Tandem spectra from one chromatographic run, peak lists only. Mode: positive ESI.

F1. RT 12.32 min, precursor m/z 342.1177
m/z (Th) | intensity
132.9957 | 100.0
151.0622 | 75.3
248.0697 | 45.3
323.1720 | 42.7
324.1788 | 39.8
98.0306 | 39.3
266.0585 | 32.1
235.0711 | 22.5
193.0464 | 21.3
178.0335 | 16.3
116.0026 | 15.1
265.1062 | 13.5
97.0203 | 12.1
202.0551 | 10.7
325.1255 | 9.2
281.1270 | 8.7
150.0239 | 7.4
296.1424 | 6.5
285.1400 | 6.4
219.0500 | 5.9
295.2755 | 4.9
237.0737 | 4.1

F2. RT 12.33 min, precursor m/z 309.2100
m/z (Th) | intensity
221.1168 | 100.0
253.1430 | 83.1
115.0389 | 31.4
309.2056 | 24.7
193.1220 | 12.4
165.0541 | 8.2
277.1798 | 6.5
203.1065 | 5.3
175.1112 | 4.3
197.0807 | 4.2
133.1006 | 3.7
179.1061 | 3.7
249.1853 | 3.3
207.1014 | 2.8
161.0957 | 2.6
221.1413 | 2.4
253.1714 | 2.2
263.1978 | 1.4
121.1014 | 1.4
291.1919 | 1.2

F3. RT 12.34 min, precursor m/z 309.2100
m/z (Th) | intensity
253.0993 | 100.0
221.0836 | 57.5
277.1375 | 51.7
291.1613 | 8.9
263.1597 | 8.4
114.9909 | 6.7
193.0574 | 4.2
259.2235 | 3.4
161.1023 | 3.3
281.2504 | 2.7
231.1750 | 2.6
253.9281 | 2.5
199.2059 | 2.2
249.2001 | 1.7
207.0736 | 1.6
239.0792 | 1.6
221.9215 | 1.5

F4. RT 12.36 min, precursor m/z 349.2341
m/z (Th) | intensity
279.1310 | 100.0
249.1218 | 65.5
331.2126 | 20.1
321.2124 | 6.6
319.2009 | 5.5
261.1422 | 2.9
221.1249 | 2.4
349.2386 | 1.8
297.1377 | 1.3
303.2151 | 1.2
179.0766 | 1.2

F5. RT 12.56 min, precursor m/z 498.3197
m/z (Th) | intensity
421.1612 | 100.0
480.2742 | 74.1
481.2989 | 45.8
422.1750 | 36.4
441.2339 | 19.3
463.2583 | 15.6
442.2191 | 14.8
357.2295 | 14.1
462.2820 | 13.4
489.5801 | 11.9
452.2099 | 9.9
435.2053 | 9.2
313.2891 | 7.8
364.2047 | 7.4
102.1105 | 7.3
378.1453 | 6.4
228.0497 | 6.0
273.0636 | 5.9
391.9748 | 5.7
455.2168 | 5.5
272.0722 | 5.4
479.3955 | 5.4

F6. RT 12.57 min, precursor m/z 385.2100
m/z (Th) | intensity
349.2338 | 100.0
249.1455 | 68.8
285.1222 | 37.6
279.1561 | 25.7
221.1505 | 16.1
331.2235 | 10.3
385.2127 | 8.9
179.0673 | 8.6
261.1456 | 7.7
119.0853 | 4.9
319.2238 | 3.9
321.2395 | 3.9
347.2180 | 3.8
233.1507 | 3.7
329.2067 | 3.6
297.1665 | 3.6
303.2289 | 3.0
356.1122 | 1.9
269.1286 | 1.6
160.0393 | 1.6
348.2203 | 1.4
301.2139 | 1.2

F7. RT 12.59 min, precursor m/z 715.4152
m/z (Th) | intensity
319.1952 | 100.0
698.3601 | 20.1
221.1046 | 15.2
249.1004 | 10.9
697.3015 | 7.2
680.3906 | 5.0
685.4322 | 2.4
669.4177 | 1.8
679.5056 | 1.3
659.3248 | 1.3
621.2151 | 1.2

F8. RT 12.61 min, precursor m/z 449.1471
m/z (Th) | intensity
393.0923 | 100.0
315.1069 | 54.9
431.2264 | 20.0
403.1829 | 8.2
432.1800 | 6.2
430.2758 | 2.6
181.0661 | 2.6
379.2314 | 2.5
413.2239 | 2.5
375.2075 | 2.5
335.2018 | 2.4
337.0609 | 2.1
440.8333 | 2.1
251.0829 | 1.9
433.0793 | 1.6
333.2603 | 1.6
419.2031 | 1.4
265.1396 | 1.4
389.1651 | 1.4
313.1812 | 1.4
269.0489 | 1.3
421.2175 | 1.2

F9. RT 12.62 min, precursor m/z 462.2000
m/z (Th) | intensity
119.0853 | 100.0
120.0887 | 56.8
121.0918 | 15.0
249.1451 | 9.0
133.0645 | 8.3
391.2813 | 7.2
444.0266 | 6.3
298.1532 | 5.4
402.9619 | 5.3
221.1508 | 4.4
250.1494 | 4.3
134.0679 | 4.3
392.2839 | 4.2
179.0669 | 3.2
151.0759 | 2.5
361.2598 | 2.3
222.1543 | 2.3
361.2438 | 2.3
347.2554 | 2.2
135.0801 | 2.0
362.2727 | 1.9
388.2451 | 1.9

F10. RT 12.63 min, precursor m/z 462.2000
m/z (Th) | intensity
385.1794 | 100.0
445.2178 | 53.0
444.2455 | 24.2
315.1800 | 23.5
186.1498 | 23.2
383.1657 | 17.3
119.0393 | 17.2
427.3373 | 12.0
384.2040 | 10.4
386.2201 | 10.3
391.2659 | 8.9
120.0364 | 8.6
389.1590 | 8.1
392.2085 | 7.0
416.3000 | 5.9
406.1762 | 5.6
259.1424 | 5.1
329.1635 | 4.4
249.1057 | 3.8
453.4674 | 3.3
266.0942 | 3.3
371.2514 | 3.1

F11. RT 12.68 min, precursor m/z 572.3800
m/z (Th) | intensity
555.4195 | 100.0
554.3583 | 18.6
512.3885 | 12.1
537.3071 | 7.4
542.3653 | 4.7
387.2710 | 4.1
526.3476 | 3.7
415.2671 | 3.5
287.1172 | 3.1
516.3062 | 3.0
327.2086 | 3.0
431.2845 | 2.7
286.1571 | 2.7
326.2513 | 2.5
511.2570 | 2.5
536.2467 | 2.3
496.4212 | 2.0
481.3282 | 1.9
328.2436 | 1.9
325.2315 | 1.9
563.2577 | 1.8
383.2362 | 1.6

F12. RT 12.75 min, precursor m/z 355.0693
m/z (Th) | intensity
119.0854 | 100.0
285.0092 | 66.4
319.2236 | 51.3
355.0697 | 45.5
249.1457 | 23.0
221.1507 | 20.1
91.0574 | 6.5
268.9780 | 5.6
215.0438 | 3.3
266.9987 | 3.0
285.1228 | 2.8
291.2289 | 2.8
179.0674 | 1.9
133.0647 | 1.8
339.0377 | 1.7
167.0675 | 1.3
337.2159 | 1.3
267.1559 | 1.2

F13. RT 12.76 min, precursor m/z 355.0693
m/z (Th) | intensity
319.2137 | 100.0
119.0430 | 50.8
266.9644 | 28.2
285.0614 | 14.6
337.2129 | 9.2
249.0854 | 3.2
299.1368 | 2.9
151.0077 | 2.3
339.0022 | 2.2
327.1679 | 1.8
103.0438 | 1.5
268.9706 | 1.4
336.2180 | 1.3
175.0602 | 1.2
214.9780 | 1.2
324.9643 | 1.1

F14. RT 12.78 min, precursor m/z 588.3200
m/z (Th) | intensity
135.0802 | 100.0
136.0835 | 54.5
286.1515 | 18.1
326.1827 | 18.0
327.1855 | 13.8
133.0645 | 11.8
285.1479 | 11.8
287.1543 | 10.9
173.0958 | 9.6
325.1795 | 8.6
137.0867 | 8.4
174.0992 | 7.5
571.2957 | 6.7
107.0490 | 5.6
134.0679 | 5.2
191.1064 | 4.0
192.1094 | 3.3
108.0523 | 2.0
161.0957 | 1.6
175.1023 | 1.4
421.2280 | 1.3
147.0803 | 1.3

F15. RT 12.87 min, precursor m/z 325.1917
m/z (Th) | intensity
269.1231 | 100.0
135.0425 | 47.0
307.1863 | 20.3
173.0568 | 6.5
293.1384 | 3.7
283.2022 | 2.5
279.2457 | 1.7
308.2961 | 1.7
289.1376 | 1.7
191.0630 | 1.7
281.1481 | 1.6
265.2654 | 1.5
297.1832 | 1.3
213.1203 | 1.2
107.0309 | 1.1
251.1419 | 1.1
306.2461 | 1.1

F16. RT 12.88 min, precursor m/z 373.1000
m/z (Th) | intensity
303.2287 | 100.0
287.0060 | 72.8
281.1527 | 56.0
221.1504 | 43.7
357.0672 | 35.5
285.0093 | 17.9
91.0574 | 10.6
286.0093 | 9.4
270.9751 | 6.7
345.2391 | 6.6
317.1295 | 6.5
233.1490 | 4.2
343.2252 | 3.8
355.2284 | 3.8
268.9929 | 3.4
93.0537 | 3.3
185.0409 | 2.6
341.0404 | 2.5
129.0990 | 2.3
107.0463 | 2.2
211.0815 | 2.1
208.1545 | 2.1

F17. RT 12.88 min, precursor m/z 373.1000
m/z (Th) | intensity
357.0477 | 100.0
303.2023 | 13.5
281.1311 | 12.8
356.3420 | 4.9
355.2114 | 4.7
337.2456 | 2.6
317.0970 | 1.3

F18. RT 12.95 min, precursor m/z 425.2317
m/z (Th) | intensity
119.0403 | 100.0
215.0807 | 27.4
275.1316 | 23.4
291.1122 | 22.9
133.0253 | 13.1
161.0661 | 11.8
187.0756 | 9.1
141.0431 | 8.7
233.0723 | 7.3
151.0242 | 4.7
171.0700 | 4.2
407.2589 | 3.8
365.1460 | 3.6
91.0581 | 3.3
277.0916 | 3.0
203.0504 | 3.0
159.0807 | 2.9
383.1457 | 2.8
408.3074 | 2.5
249.1361 | 2.2
197.0742 | 2.0
157.0394 | 2.0

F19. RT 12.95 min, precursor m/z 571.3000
m/z (Th) | intensity
135.0801 | 100.0
136.0835 | 51.9
286.1512 | 14.7
326.1823 | 14.3
327.1856 | 9.0
285.1475 | 8.9
133.0645 | 8.7
173.0957 | 8.3
287.1538 | 7.7
137.0864 | 7.2
174.0991 | 6.8
107.0489 | 6.7
325.1792 | 5.1
134.0676 | 3.8
108.0522 | 1.7
259.1683 | 1.5
175.1015 | 1.5
191.1065 | 1.1
105.0698 | 1.0
148.0820 | 1.0
161.0957 | 1.0

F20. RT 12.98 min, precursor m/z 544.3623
m/z (Th) | intensity
526.3373 | 100.0
514.3385 | 79.5
527.3898 | 69.2
496.3333 | 44.4
509.3474 | 10.3
471.3128 | 8.4
403.3464 | 7.4
535.6130 | 7.1
544.3562 | 7.0
508.3737 | 5.5
501.4000 | 4.4
513.4190 | 4.3
184.1127 | 4.1
498.3386 | 3.9
495.3979 | 3.7
484.2677 | 3.1
488.2493 | 2.7
345.4099 | 2.6
305.3136 | 2.2
285.0855 | 2.1
483.4497 | 2.1
515.3290 | 2.0

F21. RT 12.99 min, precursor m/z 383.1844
m/z (Th) | intensity
119.0854 | 100.0
383.1850 | 10.7
347.2191 | 9.2
133.0645 | 5.9
232.1329 | 5.5
233.1504 | 5.0
313.1162 | 3.8
283.1241 | 3.6
365.2130 | 2.8
317.2080 | 2.8
277.1402 | 2.6
319.2239 | 2.5
269.1273 | 2.4
248.1278 | 2.0
249.1461 | 2.0
327.1577 | 1.7
265.1403 | 1.6
345.2396 | 1.6
146.0964 | 1.4
247.1674 | 1.3
213.0539 | 1.3
292.1952 | 1.3

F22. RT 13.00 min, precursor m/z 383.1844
m/z (Th) | intensity
119.0059 | 100.0
365.1666 | 86.9
347.1324 | 47.7
215.0386 | 23.7
327.1004 | 23.1
233.0585 | 23.1
364.2213 | 14.6
355.1499 | 12.1
337.1557 | 12.1
313.0573 | 11.8
366.1705 | 11.4
132.9660 | 10.6
353.1255 | 8.4
203.0143 | 8.4
173.0241 | 8.1
157.0432 | 6.7
339.1846 | 6.1
249.0757 | 5.9
283.0572 | 5.9
187.0257 | 5.7
323.1389 | 5.6
247.1596 | 5.3

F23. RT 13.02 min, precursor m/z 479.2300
m/z (Th) | intensity
461.1217 | 100.0
462.1996 | 47.7
423.2063 | 22.6
228.0422 | 17.7
405.1767 | 17.2
227.0643 | 15.0
443.2534 | 14.2
470.8304 | 14.2
409.1847 | 11.0
433.2382 | 10.7
419.1122 | 8.1
470.2089 | 7.9
462.9616 | 6.4
451.2357 | 5.4
441.2971 | 4.7
449.3274 | 4.6
444.2410 | 4.5
343.2778 | 4.1
385.1388 | 4.0
213.0317 | 3.6
344.2377 | 3.2
226.1174 | 3.2

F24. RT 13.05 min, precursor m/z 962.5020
m/z (Th) | intensity
777.4044 | 100.0
493.2308 | 75.9
945.6063 | 25.2
944.9157 | 4.2
209.0887 | 4.1
778.1740 | 2.9
927.6287 | 2.3
944.0466 | 2.1
737.4127 | 1.2
385.1398 | 1.1
325.1927 | 1.0

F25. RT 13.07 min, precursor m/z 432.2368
m/z (Th) | intensity
415.2220 | 100.0
414.2463 | 19.3
361.2782 | 13.7
363.2608 | 10.5
397.2342 | 8.7
313.2181 | 7.2
362.2914 | 6.0
386.2871 | 5.8
376.2421 | 5.3
344.0158 | 5.0
320.9261 | 4.5
288.3295 | 3.7
423.9991 | 3.0
396.3236 | 2.9
358.2676 | 2.7
345.2859 | 2.6
391.3186 | 2.5
413.3452 | 2.3
343.0463 | 2.3
350.2380 | 2.1
423.2560 | 2.1
322.8629 | 2.0

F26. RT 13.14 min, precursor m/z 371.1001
m/z (Th) | intensity
285.0089 | 100.0
355.0693 | 36.4
91.0573 | 14.6
315.1354 | 12.8
268.9775 | 8.5
333.2391 | 8.0
266.9987 | 4.3
299.0600 | 4.2
271.1242 | 3.9
281.0509 | 3.4
353.2103 | 2.6
149.0445 | 2.1
339.0376 | 1.8
334.2414 | 1.5
233.1479 | 1.4
269.1280 | 1.3
270.1281 | 1.3
263.1608 | 1.2
175.0160 | 1.1

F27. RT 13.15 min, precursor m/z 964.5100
m/z (Th) | intensity
779.4689 | 100.0
494.2651 | 48.8
947.4899 | 41.9
778.3964 | 41.0
495.3105 | 40.3
493.3056 | 36.3
946.5462 | 8.7
777.5531 | 7.3
209.2101 | 5.7
929.6526 | 4.8
739.5718 | 3.7
908.4882 | 3.4
723.4553 | 3.1
781.0436 | 2.5
210.1752 | 2.4
828.5866 | 2.3
325.1622 | 2.0
798.9020 | 1.9
955.8621 | 1.7
682.6747 | 1.7
611.3173 | 1.6
776.8698 | 1.6

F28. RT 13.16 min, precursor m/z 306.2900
m/z (Th) | intensity
257.2448 | 100.0
287.2676 | 41.2
122.0456 | 15.7
256.2495 | 8.3
258.2156 | 8.2
123.0359 | 5.7
74.0734 | 3.1
288.2400 | 3.1
269.2427 | 2.8
261.2516 | 2.4
118.1001 | 2.1

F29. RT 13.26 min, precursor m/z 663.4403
m/z (Th) | intensity
133.0855 | 100.0
277.2156 | 85.0
233.1892 | 42.7
165.0911 | 36.3
177.1115 | 31.2
495.2639 | 26.2
103.0387 | 21.7
121.0644 | 21.1
209.1167 | 18.0
304.2825 | 16.3
147.0800 | 13.7
551.3263 | 11.8
491.2910 | 8.0
259.2035 | 7.7
321.2418 | 7.2
131.0693 | 7.2
241.8840 | 6.1
162.9584 | 5.8
277.9301 | 5.5
216.0251 | 5.4
446.8147 | 5.2
504.8248 | 5.2

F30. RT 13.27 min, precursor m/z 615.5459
m/z (Th) | intensity
615.5476 | 100.0
330.2807 | 12.9
479.2392 | 3.8
286.2737 | 3.3
256.2633 | 2.8
329.2838 | 2.6
304.2850 | 1.7
433.3438 | 1.2
356.2974 | 1.1
158.9637 | 1.0
296.2749 | 0.8
312.2701 | 0.8
567.5260 | 0.6
284.2370 | 0.5

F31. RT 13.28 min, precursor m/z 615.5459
m/z (Th) | intensity
479.2529 | 100.0
598.3217 | 51.7
312.2376 | 44.1
597.2981 | 24.3
433.3425 | 24.1
480.2000 | 15.9
286.2215 | 14.0
585.1588 | 13.7
304.2710 | 11.9
555.4030 | 10.7
330.2761 | 10.6
356.2904 | 10.2
256.2462 | 8.3
571.5524 | 6.6
313.2523 | 5.9
580.3480 | 5.9
311.2848 | 5.9
606.6815 | 4.9
296.2367 | 4.8

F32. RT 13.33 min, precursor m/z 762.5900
m/z (Th) | intensity
183.9901 | 100.0
577.5148 | 36.4
184.9800 | 29.1
185.9692 | 12.9
745.5047 | 12.5
744.4149 | 5.3
727.4554 | 5.3
621.5016 | 3.8
378.2324 | 3.1
719.5067 | 2.2
385.3412 | 1.5
732.2747 | 1.3
702.5637 | 1.1
612.4028 | 1.1

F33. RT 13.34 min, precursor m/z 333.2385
m/z (Th) | intensity
315.1763 | 100.0
233.0885 | 55.7
263.1220 | 35.3
287.1432 | 16.1
277.1313 | 15.1
305.1636 | 14.3
303.2079 | 13.5
297.2064 | 10.6
314.2128 | 9.6
316.1823 | 8.9
127.0098 | 8.2
249.1282 | 8.0
291.1186 | 7.4
259.0612 | 5.1
273.1991 | 4.8
251.0939 | 4.2
301.2020 | 3.7
151.1080 | 3.6
269.2704 | 3.5
179.0761 | 3.2
221.0640 | 3.1
271.2590 | 3.0

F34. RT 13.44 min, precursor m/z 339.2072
m/z (Th) | intensity
283.1374 | 100.0
295.1687 | 19.8
321.2037 | 15.5
239.0951 | 14.1
277.1614 | 8.3
303.2307 | 5.5
279.1316 | 5.1
269.1156 | 3.7
253.1271 | 2.9
265.2016 | 2.1
320.2307 | 1.6
339.2042 | 1.5
311.1878 | 1.4
293.1757 | 1.3
322.2707 | 1.3
227.0746 | 1.2
221.0417 | 1.1

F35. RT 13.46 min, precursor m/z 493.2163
m/z (Th) | intensity
471.8168 | 100.0
475.3088 | 94.9
476.2334 | 79.6
184.0331 | 40.6
325.1521 | 34.7
209.0892 | 29.3
474.2989 | 27.3
135.0371 | 22.3
437.2861 | 22.1
457.2701 | 17.7
327.1887 | 15.1
239.1511 | 13.5
419.2141 | 13.2
477.0463 | 11.3
423.2732 | 9.3
408.7465 | 9.1
433.2215 | 9.1
447.3146 | 9.0
357.1153 | 8.5
185.0058 | 7.9
458.2898 | 7.3
484.2688 | 7.2

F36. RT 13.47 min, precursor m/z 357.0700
m/z (Th) | intensity
269.0113 | 100.0
339.2102 | 70.3
301.1334 | 55.4
268.0264 | 43.6
319.2140 | 39.7
266.9833 | 32.2
287.0731 | 25.2
341.0429 | 18.0
270.1190 | 14.4
321.2055 | 13.4
320.2251 | 13.2
338.2577 | 12.9
271.0744 | 11.3
340.2214 | 9.3
286.0587 | 8.6
311.2036 | 8.0
315.2574 | 7.3
185.0593 | 7.3
186.0905 | 6.8
313.1910 | 6.7
329.2253 | 6.4
297.2167 | 6.0

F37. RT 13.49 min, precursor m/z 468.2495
m/z (Th) | intensity
183.9982 | 100.0
450.2837 | 95.6
451.2147 | 28.1
449.5156 | 2.1
379.2561 | 1.8
397.2049 | 1.6
451.9461 | 1.0

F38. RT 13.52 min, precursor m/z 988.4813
m/z (Th) | intensity
971.5482 | 100.0
493.2112 | 80.0
519.2393 | 74.9
803.4373 | 67.9
928.6412 | 41.3
970.5542 | 15.1
737.2878 | 11.5
927.5966 | 7.1
569.2997 | 5.6
777.4240 | 5.0
235.0921 | 4.7
953.5265 | 3.4
972.4123 | 3.2
209.0769 | 2.8
520.1361 | 2.5
895.5976 | 2.2
926.6110 | 1.5
833.5347 | 1.4
935.5200 | 1.4
865.6108 | 1.3
911.6479 | 1.3
822.3870 | 1.2

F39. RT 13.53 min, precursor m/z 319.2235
m/z (Th) | intensity
249.1127 | 100.0
301.1625 | 21.7
221.1120 | 18.5
291.1831 | 9.5
273.1682 | 7.5
263.1075 | 6.0
283.1258 | 1.6
237.1047 | 1.5
300.1303 | 1.3
245.1090 | 1.2
259.1198 | 1.2
277.1173 | 1.1
255.1465 | 1.1
207.0372 | 1.0
151.0268 | 1.0

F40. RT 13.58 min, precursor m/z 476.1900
m/z (Th) | intensity
371.2286 | 100.0
459.2297 | 79.2
458.2698 | 55.5
420.2011 | 54.2
353.1591 | 42.5
367.2068 | 34.1
405.1400 | 21.3
419.2194 | 13.5
441.2508 | 10.5
467.5306 | 9.2
430.2940 | 7.9
339.3967 | 7.8
457.2705 | 7.7
406.2544 | 6.8
347.2370 | 6.4
440.2378 | 6.3
416.3494 | 6.1
427.3100 | 5.9
340.2368 | 5.3
335.0718 | 5.2
448.2856 | 5.1
423.3395 | 4.9

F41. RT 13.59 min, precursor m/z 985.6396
m/z (Th) | intensity
133.0856 | 100.0
291.2314 | 55.7
247.2042 | 32.9
131.0695 | 17.3
985.6343 | 15.5
147.0803 | 14.1
165.0904 | 13.2
177.1121 | 11.5
175.0954 | 10.4
117.0904 | 8.9
121.0642 | 8.9
167.1418 | 7.9
299.8264 | 7.4
565.8371 | 7.1
442.6518 | 6.8
163.9362 | 6.5
285.7983 | 6.5
878.7961 | 6.4
386.9264 | 6.3
862.6980 | 5.9
193.7937 | 5.9
405.7981 | 5.5

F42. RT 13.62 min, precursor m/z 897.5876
m/z (Th) | intensity
133.0856 | 100.0
291.2311 | 56.3
247.2048 | 38.8
177.1119 | 17.6
131.0700 | 15.6
147.0798 | 10.7
165.0902 | 10.2
121.0646 | 9.8
175.0959 | 9.6
273.2202 | 9.6
193.1219 | 6.4
149.0954 | 5.8
289.2524 | 4.0
117.0912 | 4.0
191.1060 | 3.9
163.1113 | 3.4
335.2595 | 3.3
597.4499 | 2.7
778.5326 | 2.7
221.1398 | 2.6
114.0546 | 2.6
635.1577 | 2.5

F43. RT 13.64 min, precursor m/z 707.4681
m/z (Th) | intensity
184.0729 | 100.0
133.0855 | 23.4
185.0766 | 18.4
277.2156 | 16.2
233.1891 | 10.3
165.0907 | 6.5
177.1117 | 4.9
147.0796 | 4.6
102.1276 | 4.6
121.0646 | 4.5
103.0384 | 2.9
131.0699 | 2.7
266.2838 | 2.4
186.0766 | 2.1
175.0960 | 1.7
267.2877 | 1.7
104.1071 | 1.5
149.0953 | 1.4
191.1071 | 1.3
209.1155 | 1.1
177.1579 | 1.1
321.2499 | 1.1

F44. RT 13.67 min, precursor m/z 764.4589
m/z (Th) | intensity
729.3955 | 100.0
271.0121 | 48.7
747.5045 | 28.6
156.9615 | 23.5
704.5129 | 16.6
385.1645 | 10.4
623.5377 | 10.3
229.0955 | 4.8
687.3829 | 4.4
499.2332 | 4.0
184.0317 | 3.1
403.2058 | 3.0
730.1033 | 2.8
728.0698 | 2.5
517.2731 | 2.5
746.3640 | 2.2
457.2653 | 2.1
579.5760 | 2.1
613.3405 | 1.9
289.0886 | 1.6
573.3665 | 1.6
343.1927 | 1.6

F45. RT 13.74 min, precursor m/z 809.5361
m/z (Th) | intensity
184.0730 | 100.0
133.0856 | 44.1
291.2311 | 33.1
247.2051 | 17.7
177.1119 | 9.1
185.0765 | 7.9
146.9817 | 7.0
165.0907 | 6.6
131.0700 | 6.4
121.0646 | 5.2
147.0800 | 4.8
175.0963 | 3.9
273.2206 | 3.8
149.0958 | 2.9
193.1217 | 2.9
625.5189 | 2.9
335.2563 | 2.5
191.1054 | 2.4
209.1173 | 2.4
289.2504 | 2.3
211.1315 | 2.2
221.1372 | 2.0

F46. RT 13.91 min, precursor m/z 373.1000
m/z (Th) | intensity
287.0063 | 100.0
303.2286 | 92.1
357.0664 | 47.4
221.1504 | 37.0
285.0096 | 24.4
286.0083 | 19.1
91.0574 | 17.5
270.9774 | 7.3
299.1622 | 6.1
326.2206 | 5.8
279.7899 | 4.4
233.1533 | 3.7
272.1121 | 3.4
125.8403 | 3.2

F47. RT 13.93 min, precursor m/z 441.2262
m/z (Th) | intensity
119.0451 | 100.0
321.1208 | 46.5
423.2943 | 24.4
243.0727 | 17.9
424.2965 | 17.6
315.1689 | 11.2
367.1912 | 10.6
145.0493 | 8.5
133.0243 | 7.9
397.2096 | 7.1
385.2043 | 6.4
381.1686 | 5.0
395.2020 | 4.5
405.2885 | 4.3
171.0302 | 3.8
305.2172 | 2.9
403.2670 | 2.8
413.2280 | 2.0
279.0901 | 1.9
277.1480 | 1.7
422.3553 | 1.7
441.2320 | 1.5

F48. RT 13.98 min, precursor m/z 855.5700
m/z (Th) | intensity
837.5962 | 100.0
795.5533 | 97.8
838.5504 | 82.3
794.6119 | 45.1
793.6690 | 5.7
796.2155 | 4.7
839.2935 | 3.2
291.1722 | 2.7
335.2276 | 1.8
749.5314 | 1.3
441.2592 | 1.3
353.1789 | 1.3
309.1874 | 1.2
711.4583 | 1.1
750.5559 | 1.0
485.3229 | 1.0

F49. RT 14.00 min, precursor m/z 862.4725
m/z (Th) | intensity
827.4846 | 100.0
844.5980 | 8.8
845.5051 | 8.4
677.5451 | 4.9
775.5980 | 2.3
826.4348 | 2.2
726.6161 | 2.0
816.4382 | 1.1
493.2671 | 1.1

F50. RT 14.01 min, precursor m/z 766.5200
m/z (Th) | intensity
749.4979 | 100.0
706.5163 | 69.0
625.5692 | 11.7
705.5244 | 5.0
750.2110 | 4.1
291.1805 | 1.8
184.0155 | 1.7
707.5388 | 1.3
731.5019 | 1.2
335.2189 | 1.1

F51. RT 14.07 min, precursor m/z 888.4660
m/z (Th) | intensity
493.2697 | 100.0
777.4456 | 81.0
703.3998 | 48.0
737.3192 | 29.3
871.5172 | 12.4
419.2248 | 8.7
569.3001 | 8.1
870.5638 | 3.0
209.0483 | 2.4
285.1708 | 1.4
628.5929 | 1.0

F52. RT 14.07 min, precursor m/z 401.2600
m/z (Th) | intensity
98.9840 | 100.0
143.0100 | 90.5
199.0726 | 79.5
101.0961 | 75.2
201.0773 | 72.9
200.0761 | 59.3
145.0145 | 44.6
124.9995 | 35.8
102.0992 | 30.8
100.9884 | 22.7
127.0036 | 14.5
144.0137 | 14.1
303.2278 | 10.2
309.0359 | 8.1
246.2201 | 7.6
147.0172 | 7.5
163.1466 | 7.3
357.0679 | 7.1
102.8913 | 7.1
117.8495 | 7.0

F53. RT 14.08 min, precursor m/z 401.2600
m/z (Th) | intensity
301.1327 | 100.0
300.1483 | 57.7
299.1550 | 25.3
199.0241 | 9.9
201.0258 | 7.9
200.0202 | 7.0

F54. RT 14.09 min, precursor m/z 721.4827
m/z (Th) | intensity
133.0856 | 100.0
184.0730 | 84.8
291.2311 | 70.5
247.2051 | 46.2
177.1119 | 20.1
165.0906 | 18.1
121.0648 | 14.7
147.0801 | 10.7
185.0765 | 10.7
131.0697 | 8.6
273.2207 | 7.6
209.1166 | 6.7
175.0961 | 5.5
191.1069 | 5.4
193.1229 | 4.2
163.1122 | 4.0
335.2578 | 3.9
317.2452 | 3.7
149.0960 | 3.7
221.1362 | 3.5
235.1336 | 3.2
167.1073 | 2.8

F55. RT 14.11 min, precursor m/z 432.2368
m/z (Th) | intensity
415.2189 | 100.0
361.2633 | 38.2
414.2527 | 22.1
362.2537 | 13.9
317.2560 | 13.4
376.2003 | 8.4
386.3697 | 7.7
344.0494 | 7.0
397.2921 | 5.8
318.3130 | 4.4
320.9701 | 4.1
372.3062 | 3.4
323.0449 | 3.3
288.3499 | 2.6
343.0576 | 2.6
396.3112 | 2.5
416.2658 | 2.5
304.2585 | 2.1
423.2199 | 1.9
173.1182 | 1.8
358.2363 | 1.7
345.2125 | 1.7

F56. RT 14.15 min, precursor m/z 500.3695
m/z (Th) | intensity
359.2448 | 100.0
483.3194 | 18.6
482.2713 | 16.6
399.2122 | 2.8
464.1448 | 1.2
285.1541 | 1.1

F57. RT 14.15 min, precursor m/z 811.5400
m/z (Th) | intensity
133.0856 | 100.0
184.0730 | 94.7
291.2310 | 47.6
247.2052 | 31.8
292.2350 | 29.6
248.2091 | 19.6
134.0890 | 18.1
177.1119 | 16.1
147.0804 | 12.7
90.0629 | 12.4
121.0642 | 11.0
149.0962 | 10.0
185.0764 | 9.9
165.0906 | 9.8
131.0698 | 8.5
175.0964 | 6.1
178.1160 | 3.8
274.2220 | 3.8
394.3458 | 3.6
778.7077 | 3.6
166.0941 | 3.5
424.2022 | 3.4

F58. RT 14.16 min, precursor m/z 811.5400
m/z (Th) | intensity
794.5227 | 100.0
751.5170 | 100.0
793.5829 | 48.7
750.5702 | 14.5
795.1561 | 4.3
752.1864 | 3.9
749.5660 | 3.1
291.1927 | 1.6
335.2390 | 1.3
184.0135 | 1.3

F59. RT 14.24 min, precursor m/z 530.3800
m/z (Th) | intensity
389.2593 | 100.0
387.2395 | 20.0
388.2569 | 18.0
132.0895 | 17.7
513.2798 | 10.5
500.8514 | 8.0
521.4245 | 7.6
512.3430 | 7.3
459.4854 | 6.1
495.2830 | 3.7
436.9116 | 2.3
522.3802 | 2.3
460.3986 | 1.8
259.0966 | 1.8
530.3801 | 1.8
484.4269 | 1.4
267.3011 | 1.4
494.3455 | 1.2
269.2527 | 1.2
511.6773 | 1.2
404.3380 | 1.1
403.2177 | 1.1

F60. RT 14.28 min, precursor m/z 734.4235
m/z (Th) | intensity
184.0088 | 100.0
717.4717 | 79.1
716.5684 | 10.7
549.3859 | 7.3
493.2400 | 6.8
184.9375 | 4.6
704.5156 | 2.5
718.3293 | 2.2
496.4745 | 2.1
699.4528 | 1.8
715.8113 | 1.8
698.4681 | 1.5
674.5469 | 1.4
593.5755 | 1.3
478.4385 | 1.1
688.4893 | 1.0
186.0864 | 1.0

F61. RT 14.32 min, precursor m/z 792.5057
m/z (Th) | intensity
749.5494 | 100.0
651.5980 | 55.1
607.6151 | 11.9
184.0478 | 10.7
775.4911 | 3.7
705.5303 | 3.0
774.4326 | 2.6
606.6524 | 2.0
733.5727 | 1.6
605.5864 | 1.6
757.4279 | 1.4

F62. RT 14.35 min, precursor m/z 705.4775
m/z (Th) | intensity
184.0729 | 100.0
133.0856 | 99.0
291.2312 | 64.6
247.2053 | 61.9
121.0647 | 23.6
147.0802 | 19.4
165.0905 | 17.8
177.1121 | 11.9
149.0956 | 11.5
289.2511 | 7.8
163.1109 | 7.4
131.0701 | 7.3
193.1217 | 5.9
273.2203 | 5.7
175.0964 | 4.6
135.0797 | 4.0
167.1068 | 3.9
185.0754 | 3.6
191.1058 | 3.6
519.1431 | 3.4
161.8921 | 3.3
211.1322 | 3.1

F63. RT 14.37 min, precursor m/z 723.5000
m/z (Th) | intensity
133.0856 | 100.0
291.2313 | 45.2
292.2345 | 41.2
247.2051 | 33.9
248.2085 | 28.6
134.0890 | 24.3
177.1115 | 17.1
165.0909 | 16.0
121.0646 | 15.0
147.0802 | 11.5
90.0629 | 10.1
131.0698 | 9.1
149.0959 | 7.3
209.1173 | 6.1
166.0941 | 5.3
175.0964 | 4.9
273.2210 | 4.8
274.2250 | 4.2
148.0836 | 4.2
122.0680 | 4.0
293.2384 | 4.0
103.0390 | 3.9

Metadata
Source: Homo sapiens
Instrument: LTQ Orbitrap Velos
Preparation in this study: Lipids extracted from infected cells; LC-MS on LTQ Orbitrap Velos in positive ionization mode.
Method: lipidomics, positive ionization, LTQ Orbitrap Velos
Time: 12 h post-infection
Treatment: icSARS-CoV delta ORF6 mutant infection
Material: cells
Strain: 2B4
Dose: MOI 5
Title: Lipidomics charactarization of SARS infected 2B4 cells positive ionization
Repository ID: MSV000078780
